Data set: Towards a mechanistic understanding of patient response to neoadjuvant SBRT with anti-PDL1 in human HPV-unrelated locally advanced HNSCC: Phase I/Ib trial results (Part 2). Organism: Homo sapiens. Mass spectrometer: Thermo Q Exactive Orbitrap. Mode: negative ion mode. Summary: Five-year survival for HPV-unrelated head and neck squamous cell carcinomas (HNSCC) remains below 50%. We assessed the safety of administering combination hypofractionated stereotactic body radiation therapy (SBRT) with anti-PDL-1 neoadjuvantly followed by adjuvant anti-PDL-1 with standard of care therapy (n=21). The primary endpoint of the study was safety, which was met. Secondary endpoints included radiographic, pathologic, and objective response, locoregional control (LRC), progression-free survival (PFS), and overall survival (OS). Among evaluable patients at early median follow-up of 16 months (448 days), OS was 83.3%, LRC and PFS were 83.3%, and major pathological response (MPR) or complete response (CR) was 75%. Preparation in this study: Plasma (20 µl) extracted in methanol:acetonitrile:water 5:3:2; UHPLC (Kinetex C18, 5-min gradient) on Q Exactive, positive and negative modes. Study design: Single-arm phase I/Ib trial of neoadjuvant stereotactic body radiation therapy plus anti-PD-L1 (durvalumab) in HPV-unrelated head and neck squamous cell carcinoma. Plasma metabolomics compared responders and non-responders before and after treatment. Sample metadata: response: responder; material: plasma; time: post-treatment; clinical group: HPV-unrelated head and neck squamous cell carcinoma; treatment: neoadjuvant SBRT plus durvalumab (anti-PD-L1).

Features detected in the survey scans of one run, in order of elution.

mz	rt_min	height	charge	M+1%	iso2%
274.972	0.89	1.8e4	-	-	-
121.050	0.89	1.8e4	-	-	-
159.065	0.89	1.8e4	-	-	-
107.995	0.89	1.7e4	-	-	-
749.739	0.89	1.7e4	-	-	-
171.019	0.89	1.2e4	-	-	-
316.791	0.89	9.0e3	-	-	-
838.844	0.89	9.4e4	1	23	-
126.861	0.89	5.5e4	-	-	-
150.030	0.89	2.4e4	-	-	-
118.003	0.89	2.4e4	-	-	-
210.866	0.89	2.2e4	-	-	-
132.019	0.89	1.6e4	-	-	-
112.013	0.89	1.1e4	-	-	-
163.951	0.89	1.0e4	-	-	-
80.000	0.90	5.8e4	-	-	-
293.943	0.90	3.4e4	-	-	-
146.035	0.90	2.1e4	-	-	-
752.680	0.90	1.7e4	-	-	-
724.775	0.90	1.6e4	-	-	-
112.002	0.90	1.6e4	-	-	-
135.018	0.90	1.4e4	-	-	-
157.051	0.90	1.3e4	-	-	-
482.889	0.90	1.2e4	-	-	-
151.050	0.90	1.1e4	-	-	-
90.008	0.91	1.2e5	-	-	-
93.008	0.91	6.6e4	-	-	-
107.011	0.91	2.1e4	-	-	-
348.001	0.91	1.9e4	-	-	-
121.998	0.91	1.9e4	-	-	-
698.749	0.91	1.9e4	-	-	-
138.029	0.91	1.7e4	-	-	-
136.014	0.91	1.7e4	-	-	-
82.016	0.91	1.5e4	-	-	-
712.717	0.91	1.2e4	-	-	-
104.017	0.91	1.1e4	-	-	-
187.050	0.91	9.5e3	-	-	-
97.028	0.91	7.2e3	-	-	-
65.013	0.91	8.6e4	-	-	-
84.008	0.91	6.8e4	-	-	-
143.045	0.91	2.4e4	-	-	-
115.014	0.91	1.8e4	-	-	-
184.863	0.91	1.8e4	-	-	-
207.926	0.91	1.8e4	-	-	-
107.035	0.91	1.7e4	-	-	-
90.018	0.91	1.7e4	-	-	-
160.938	0.91	1.6e4	-	-	-
104.034	0.91	1.6e4	-	-	-
133.039	0.91	1.5e4	-	-	-
172.910	0.91	1.2e4	-	-	-
126.871	0.91	1.2e4	-	-	-
686.692	0.91	1.1e4	-	-	-
81.044	0.91	8.6e3	-	-	-
292.773	0.93	3.4e4	-	-	-
290.945	0.93	1.4e4	-	-	-
111.007	0.94	1.3e5	-	-	-
127.022	0.94	4.9e4	-	-	-
860.708	0.94	2.4e4	-	-	-
695.768	0.94	2.1e4	-	-	-
244.931	0.94	1.2e4	-	-	-
816.862	0.94	4.6e4	-	-	-
185.081	0.94	3.5e4	-	-	-
188.905	0.94	2.8e4	-	-	-
248.935	0.94	2.5e4	-	-	-
141.029	0.94	2.0e4	-	-	-
270.812	0.94	1.6e4	-	-	-
460.875	0.94	1.4e4	-	-	-
96.055	0.94	9.9e3	-	-	-
126.861	0.95	5.9e4	-	-	-
118.925	0.95	2.5e4	-	-	-
594.748	0.95	2.2e4	-	-	-
861.708	0.95	1.7e4	-	-	-
227.201	0.95	9.4e3	-	-	-
164.894	0.96	5.9e4	-	-	-
105.018	0.96	2.0e4	-	-	-
190.928	0.96	2.0e4	-	-	-
80.024	0.96	1.0e4	-	-	-
648.739	0.96	9.7e4	-	-	-
156.894	0.96	9.0e4	-	-	-
159.065	0.96	2.9e4	-	-	-
132.055	0.96	2.7e4	-	-	-
152.045	0.96	2.3e4	-	-	-
166.061	0.96	1.8e4	-	-	-
84.019	0.96	1.4e4	-	-	-
82.016	0.96	1.3e4	-	-	-
155.045	0.97	3.3e4	-	-	-
109.003	0.97	3.0e4	-	-	-
164.045	0.97	2.4e4	-	-	-
104.017	0.97	1.8e4	-	-	-
231.937	0.97	1.7e4	-	-	-
112.014	0.97	1.5e4	-	-	-
112.002	0.97	1.5e4	-	-	-
107.035	0.97	1.5e4	-	-	-
89.013	0.97	1.2e4	-	-	-
554.853	0.98	2.1e4	-	-	-
524.746	0.98	2.1e4	-	-	-
476.836	0.99	2.6e4	-	-	-
79.029	0.99	2.1e4	-	-	-
92.973	0.99	1.6e4	-	-	-
261.941	0.99	1.3e4	-	-	-
